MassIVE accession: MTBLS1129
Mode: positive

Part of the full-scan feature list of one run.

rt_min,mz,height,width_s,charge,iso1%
3.41,991.747,5.4e3,3,-,-
3.41,997.500,5.1e3,5,-,-
3.41,922.506,5.1e3,4,-,-
3.42,511.328,2.8e4,2,2,45
3.42,513.805,1.4e4,2,2,50
3.43,203.063,1.0e4,3,-,-
3.43,388.193,7.6e3,2,2,48
3.43,842.597,5.5e3,2,-,-
3.44,842.397,5.6e3,2,-,-
3.44,842.799,5.1e3,2,-,-
3.45,533.342,3.3e4,2,2,52
3.45,535.818,1.6e4,2,2,53
3.45,411.379,1.4e4,1,-,-
3.45,397.175,9.0e3,2,1,21
3.45,363.168,7.8e3,2,-,-
3.45,524.828,7.7e3,2,-,-
3.47,555.354,3.7e4,2,2,52
3.47,557.831,1.7e4,2,2,56
3.47,775.575,8.7e3,3,-,-
3.47,904.499,5.6e3,2,-,-
3.48,546.840,7.1e3,2,2,56
3.48,304.247,7.7e3,2,-,-
3.48,229.139,6.3e3,3,-,-
3.50,577.368,4.2e4,2,2,49
3.50,331.209,7.5e3,4,-,-
3.50,568.855,6.9e3,2,-,-
3.50,579.844,1.7e4,2,2,54
3.52,298.044,4.6e4,1,-,-
3.52,316.054,1.5e4,1,-,-
3.52,198.939,1.4e4,1,-,-
3.52,188.919,1.2e4,1,-,-
3.52,231.908,8.2e3,9,-,-
3.52,151.034,7.7e3,3,-,-
3.52,657.752,7.0e3,2,-,-
3.53,599.379,3.6e4,2,-,-
3.53,601.856,1.4e4,2,-,-
3.53,255.945,1.1e4,22,-,-
3.53,590.868,6.6e3,1,-,-
3.53,657.954,6.1e3,2,-,-
3.54,171.148,3.7e4,2,-,-
3.55,712.047,5.8e3,2,1,42
3.55,712.720,5.1e3,2,-,-
3.55,621.391,3.5e4,3,2,53
3.55,623.872,1.5e4,2,2,60
3.55,612.881,5.8e3,2,-,-
3.55,414.598,5.2e3,2,-,-
3.56,678.770,6.0e3,2,-,-
3.56,678.575,6.0e3,2,-,-
3.56,648.767,8.9e3,2,2,62
3.57,643.407,3.1e4,2,2,58
3.57,434.950,6.3e3,2,3,63
3.57,430.927,5.4e3,2,-,-
3.57,634.895,5.2e3,2,-,-
3.58,645.884,1.3e4,2,2,56
3.58,429.274,6.9e3,2,3,61
3.58,436.601,6.4e3,2,-,-
3.60,714.853,3.3e4,2,2,84
3.60,717.864,9.0e3,2,2,79
3.60,733.827,8.8e3,3,1,40
3.60,476.908,5.1e4,2,3,68
3.60,706.875,4.5e4,2,2,75
3.60,665.421,2.9e4,2,2,59
3.60,613.341,2.8e4,2,2,61
3.60,725.845,1.2e4,2,2,79
3.60,489.556,1.0e4,2,3,74
3.60,449.627,9.9e3,2,3,60
3.60,451.278,8.8e3,2,3,65
3.60,443.953,7.9e3,2,-,-
3.60,471.581,7.9e3,2,3,91
3.60,668.402,7.4e3,2,2,44
3.60,736.836,6.4e3,2,2,89
3.60,481.399,6.0e3,2,-,-
3.60,444.282,5.4e3,1,-,-
3.61,241.203,1.3e4,2,-,-
3.61,236.168,5.3e3,5,-,-
3.62,233.080,7.0e4,2,1,10
3.62,687.432,2.6e4,2,-,-
3.62,464.301,1.3e4,2,3,72
3.62,149.059,1.2e4,2,-,-
3.62,465.951,1.1e4,2,3,66
3.62,689.908,1.0e4,2,2,63
3.62,458.626,9.0e3,2,3,69
3.62,118.065,7.7e3,86,-,-
3.63,646.576,1.7e4,2,-,-
3.63,646.324,1.1e4,2,2,120
3.63,861.426,6.0e3,2,3,105
3.63,165.046,5.8e3,48,-,-
3.63,647.078,5.8e3,3,-,-
3.64,709.445,2.3e4,2,2,80
3.64,478.975,1.8e4,2,-,-
3.64,480.626,1.5e4,2,-,-
3.64,473.299,1.1e4,2,3,71
3.64,711.922,1.0e4,2,2,70
3.64,479.646,6.0e3,2,-,-
3.64,456.186,5.2e3,2,-,-
3.65,81.520,1.1e4,100,-,-
3.65,768.422,5.2e3,2,-,-
3.66,731.458,2.1e4,2,2,68
3.66,493.652,2.2e4,2,3,75
3.66,495.302,1.9e4,2,3,65
3.66,489.627,6.3e3,2,3,61
3.66,496.956,5.9e3,1,3,67
3.67,733.942,7.1e3,2,2,100
3.67,198.185,3.1e4,208,-,-
3.67,231.907,5.3e3,6,-,-
3.68,508.327,2.7e4,2,3,74
3.68,509.977,2.0e4,2,3,76
3.68,753.474,1.8e4,2,2,76
3.68,502.651,1.0e4,2,3,69
3.68,737.401,9.7e3,2,-,-
3.68,884.685,9.6e3,2,-,-
3.68,884.881,9.0e3,2,-,-
3.68,884.481,8.3e3,2,-,-
3.68,755.949,8.2e3,2,2,96
3.68,239.966,6.5e3,21,-,-
3.68,737.738,6.0e3,3,-,-
3.68,504.299,5.6e3,1,-,-
3.68,737.234,9.8e3,2,3,101
3.68,884.675,8.8e3,3,-,-
3.68,885.087,6.6e3,2,-,-
3.69,142.976,2.7e4,102,-,-
3.69,524.651,2.3e4,2,3,69
3.69,778.468,6.5e3,2,-,-
3.69,511.650,5.9e3,2,-,-
3.70,523.002,3.0e4,2,3,79
3.70,775.484,1.6e4,2,2,80
3.70,517.326,1.1e4,2,3,73
3.70,526.305,7.7e3,1,-,-
3.70,518.977,5.5e3,2,3,69
3.71,526.657,5.2e3,2,-,-
3.72,537.678,3.1e4,2,3,87
3.72,539.327,2.5e4,2,3,79
3.72,797.497,1.6e4,2,2,74
3.72,531.999,9.4e3,2,3,79
3.72,800.477,5.1e3,2,-,-
3.73,552.353,3.5e4,2,3,82
3.73,819.507,1.3e4,2,2,89
3.73,821.987,7.3e3,2,2,70
3.74,554.004,2.5e4,2,3,83
3.74,546.678,9.3e3,2,3,66
3.75,567.030,3.8e4,2,3,84
3.75,841.519,1.2e4,2,2,87
3.75,561.352,9.6e3,2,3,78
3.75,568.679,2.6e4,2,3,82
3.75,844.002,5.8e3,2,2,92
3.76,326.083,6.2e3,2,-,-
3.76,583.352,2.7e4,2,3,87
3.76,863.537,1.3e4,2,2,72
3.76,576.362,8.0e3,2,3,54
3.76,866.512,6.0e3,2,-,-
3.77,581.703,3.9e4,2,3,86
3.77,585.344,6.4e3,1,3,57
3.77,761.586,1.1e4,18,3,123
3.77,761.750,1.1e4,2,3,111
3.77,914.295,1.0e4,3,-,-
3.77,913.887,8.5e3,2,-,-
3.77,914.494,7.4e3,2,-,-
3.78,596.381,3.6e4,2,3,92
3.78,598.032,2.4e4,2,3,87
3.78,885.549,1.1e4,2,2,85
3.78,914.089,9.8e3,3,-,-
3.78,888.026,5.5e3,2,1,40
3.78,167.085,5.5e4,2,1,13
3.78,342.597,2.9e4,2,-,-
3.78,165.070,1.1e4,2,-,-
3.78,152.061,7.6e3,2,-,-
3.78,590.707,6.6e3,2,-,-
3.79,611.055,3.3e4,2,3,95
3.79,385.147,2.4e4,2,1,17
3.79,612.706,2.3e4,2,3,83
3.79,605.378,7.3e3,2,3,88
3.80,907.559,7.9e3,2,2,123
3.80,464.036,5.3e3,2,-,-
3.80,461.148,1.1e4,2,-,-
3.80,614.368,6.4e3,2,-,-
3.81,625.730,3.1e4,2,3,89
3.81,627.381,2.0e4,2,3,92
3.81,929.575,9.0e3,2,2,93
3.81,475.043,8.9e3,2,2,37
3.81,620.052,7.2e3,2,3,93
3.81,475.294,7.1e3,2,-,-
3.81,473.806,5.3e3,2,-,-
3.82,497.394,5.0e4,2,1,26
3.82,249.201,2.7e4,2,2,31
3.82,486.300,1.0e4,2,-,-
3.82,951.588,7.8e3,2,2,111
3.83,640.404,2.8e4,2,3,95
3.83,642.058,2.0e4,2,3,87
3.83,486.049,1.0e4,2,-,-
3.83,676.798,9.6e3,2,2,72
3.83,485.064,8.4e3,2,-,-
3.83,484.814,8.3e3,2,-,-
3.83,634.729,5.8e3,2,3,84
3.83,165.044,5.6e3,2,-,-
3.83,480.807,5.6e3,2,-,-
3.83,954.059,5.1e3,1,2,76
3.83,657.823,6.3e3,2,-,-
3.84,130.966,1.7e4,32,-,-
3.84,656.730,1.6e4,2,3,101
3.84,497.055,1.4e4,2,2,44
3.84,495.818,1.1e4,2,2,65
3.84,496.071,1.1e4,2,-,-
3.84,973.599,8.2e3,2,2,101
3.84,491.814,6.9e3,2,-,-
3.84,493.050,6.8e3,2,-,-
3.84,491.560,6.8e3,2,2,56
3.84,649.739,5.3e3,2,-,-
3.84,655.083,2.3e4,2,3,106
3.85,995.609,8.2e3,2,-,-
3.85,996.125,7.3e3,2,-,-
3.85,669.757,2.3e4,2,3,103
3.85,508.064,1.4e4,2,2,50
3.85,152.061,1.4e4,2,-,-
3.85,508.314,1.4e4,2,-,-
3.85,506.825,1.4e4,2,2,58
3.85,671.408,1.4e4,2,3,110
3.85,507.076,1.3e4,2,-,-
3.85,502.569,7.5e3,2,-,-
3.85,509.556,7.4e3,1,-,-
3.85,502.818,7.0e3,2,-,-
3.85,509.304,6.7e3,2,2,51
3.85,504.058,5.3e3,2,-,-
3.86,165.068,1.9e4,2,-,-
3.86,166.075,5.4e3,2,-,-
3.86,684.431,2.1e4,2,3,98
3.86,519.068,1.7e4,2,2,62
3.86,519.319,1.6e4,2,-,-
3.86,518.082,1.6e4,2,-,-
3.86,517.835,1.6e4,2,2,65
3.86,686.081,1.3e4,2,3,101
3.86,950.718,9.9e3,4,-,-
3.86,513.580,6.8e3,1,-,-
3.86,515.066,6.5e3,2,-,-
3.87,514.814,5.9e3,1,-,-
3.87,678.755,5.3e3,2,-,-
3.87,530.328,2.0e4,2,-,-
3.87,700.759,1.2e4,2,3,90
3.87,524.832,8.6e3,2,-,-
3.88,529.091,2.0e4,2,-,-
3.88,530.076,2.0e4,2,2,62
3.88,699.107,1.9e4,2,3,97
3.88,528.838,1.8e4,2,2,64
3.88,524.581,8.1e3,2,-,-
3.88,526.073,5.4e3,2,-,-
3.88,529.591,5.2e3,1,-,-
3.88,540.600,6.2e3,2,-,-
3.89,541.333,2.2e4,2,-,-
3.89,541.085,2.2e4,2,2,52
3.89,540.096,2.2e4,2,-,-
3.89,539.847,2.1e4,2,2,62
3.89,713.781,1.8e4,2,-,-
3.89,715.431,1.2e4,2,-,-
3.89,714.448,1.2e4,2,-,-
3.89,542.325,1.0e4,2,-,-
3.89,716.098,7.9e3,3,-,-
3.89,535.589,7.4e3,2,2,63
3.89,535.837,7.3e3,1,-,-
3.89,536.826,5.8e3,2,-,-
3.89,541.838,5.8e3,1,-,-
3.89,784.579,5.7e3,4,-,-
3.90,551.103,2.7e4,2,-,-
3.90,552.343,2.6e4,2,-,-
3.90,552.089,2.4e4,2,2,63
3.90,550.853,2.3e4,2,2,71
3.90,728.456,1.6e4,2,3,110
3.90,553.582,1.2e4,2,-,-
3.90,553.332,1.2e4,2,2,58
3.90,730.109,1.1e4,2,3,93
3.90,546.595,7.5e3,1,2,62
3.90,546.845,7.5e3,2,-,-
3.90,548.085,6.9e3,2,-,-
3.90,551.605,6.3e3,2,-,-
3.90,552.841,5.9e3,1,-,-
3.91,562.110,3.3e4,2,-,-
3.91,563.100,3.1e4,2,2,57
3.91,563.351,3.1e4,2,-,-
3.91,561.859,2.9e4,2,2,73
3.91,743.132,1.5e4,2,3,112
3.91,745.122,1.2e4,2,-,-
3.91,557.852,9.5e3,2,-,-
3.91,562.613,9.3e3,2,-,-
3.91,563.848,8.3e3,2,-,-
3.91,558.837,7.0e3,1,-,-
3.91,564.341,1.3e4,2,-,-
3.91,557.602,7.4e3,2,2,85
3.91,399.772,6.7e3,3,-,-
3.92,573.118,4.2e4,2,-,-
3.92,574.353,3.5e4,2,-,-
3.92,574.106,3.2e4,2,2,68
3.92,572.865,3.1e4,2,2,56
3.92,757.806,1.7e4,2,3,104
3.92,575.344,1.5e4,1,-,-
3.92,568.862,1.1e4,2,-,-
3.92,568.610,9.6e3,2,2,64
3.92,574.853,9.1e3,2,-,-
3.92,834.369,8.6e3,5,-,-
3.92,570.096,6.8e3,1,-,-
3.92,569.849,6.7e3,2,2,64
3.93,575.599,1.5e4,2,-,-
3.93,759.797,1.1e4,2,-,-
3.93,573.617,1.1e4,2,-,-
3.93,584.123,4.2e4,2,-,-
3.93,585.360,3.8e4,2,-,-
3.93,583.872,3.3e4,2,2,79
3.93,585.110,3.3e4,2,2,70
3.93,774.466,1.1e4,2,-,-
3.93,585.864,1.1e4,2,-,-
3.93,579.868,9.5e3,2,-,-
3.93,581.101,7.8e3,2,-,-
3.93,759.573,6.0e3,10,-,-
3.93,783.574,6.0e3,7,-,-
3.93,903.902,5.0e3,3,-,-
3.94,772.817,1.9e4,2,3,90
3.94,586.605,1.7e4,2,-,-
3.94,586.352,1.5e4,2,2,74
3.94,584.626,1.3e4,2,-,-
3.94,579.610,8.6e3,2,-,-
3.94,723.258,8.3e3,3,-,-
3.94,399.768,7.8e3,19,2,47
3.94,580.851,6.8e3,1,-,-
3.94,595.128,4.5e4,2,-,-
3.94,596.367,4.1e4,2,-,-
3.94,594.878,3.9e4,2,2,78
3.94,596.118,3.3e4,2,2,82
3.94,597.358,1.7e4,2,2,66
3.94,787.490,1.6e4,2,3,73
3.94,596.869,1.3e4,2,-,-
3.94,595.630,1.2e4,2,-,-
3.94,590.872,1.1e4,2,-,-
3.94,591.127,7.4e3,1,-,-
3.94,592.107,6.4e3,1,-,-
3.94,592.364,5.0e3,1,-,-
3.95,597.612,1.8e4,2,-,-
3.95,789.142,1.3e4,2,-,-
3.95,789.484,6.9e3,2,-,-
3.95,165.045,5.3e3,7,-,-
3.95,598.595,5.2e3,1,-,-
3.95,607.375,5.0e4,2,-,-
3.95,605.886,4.4e4,2,2,88
3.95,607.123,4.0e4,2,2,81
3.95,606.639,1.8e4,2,-,-
3.95,801.829,1.7e4,2,3,101
3.95,608.362,1.6e4,1,2,68
3.95,601.879,1.6e4,2,-,-
3.95,607.875,1.4e4,2,-,-
3.95,803.487,1.2e4,2,3,96
3.95,602.866,6.7e3,1,-,-
3.95,489.303,6.5e3,2,-,-
3.95,593.362,5.0e3,1,-,-
3.96,606.136,4.9e4,2,-,-
3.96,608.612,1.8e4,2,-,-
3.96,826.979,6.9e3,2,-,-
3.96,617.142,6.6e4,2,-,-
3.96,618.383,5.4e4,2,-,-
3.96,618.129,4.7e4,2,2,68
3.96,618.883,1.8e4,2,-,-
3.96,612.887,1.7e4,2,-,-
3.96,619.882,1.6e4,2,-,-
3.96,816.510,1.5e4,2,3,120
3.96,498.112,1.1e4,2,-,-
3.96,613.871,9.2e3,1,2,78
3.96,613.137,9.1e3,2,-,-
3.96,614.126,8.2e3,2,-,-
3.96,494.704,8.2e3,1,-,-
3.96,494.905,7.4e3,2,-,-
3.96,498.510,7.2e3,1,-,-
3.96,499.507,6.6e3,1,-,-
3.97,616.892,4.9e4,2,2,90
3.97,760.583,2.4e4,19,-,-
3.97,619.622,2.2e4,2,-,-
3.97,831.185,1.7e4,2,3,148
3.97,817.185,1.4e4,2,-,-
3.97,946.382,1.2e4,1,-,-
3.97,498.309,1.1e4,2,-,-
3.97,620.609,7.3e3,1,-,-
3.97,817.506,7.2e3,2,-,-
3.97,629.387,5.6e4,2,-,-
3.97,629.135,5.1e4,2,2,80
3.97,627.899,5.1e4,2,2,97
3.97,797.113,2.4e4,3,-,-
3.97,628.653,2.4e4,2,-,-
3.97,630.379,2.0e4,3,-,-
3.97,507.115,2.0e4,2,-,-
3.97,506.915,1.8e4,2,-,-
3.97,629.887,1.7e4,2,-,-
3.97,797.223,1.7e4,3,-,-
3.97,623.892,1.7e4,2,-,-
3.97,841.509,1.6e4,2,-,-
3.97,507.317,1.2e4,2,-,-
3.97,507.906,1.2e4,2,-,-
3.97,506.126,1.2e4,2,-,-
3.97,631.131,1.2e4,1,-,-
3.97,503.710,1.1e4,2,-,-
3.97,624.143,1.1e4,2,-,-
3.97,502.720,9.5e3,1,-,-
3.97,503.508,9.4e3,2,-,-
3.97,505.927,8.8e3,1,-,-
3.97,506.328,6.9e3,2,-,-
3.97,620.859,5.9e3,1,-,-
3.97,723.455,5.6e3,3,-,-
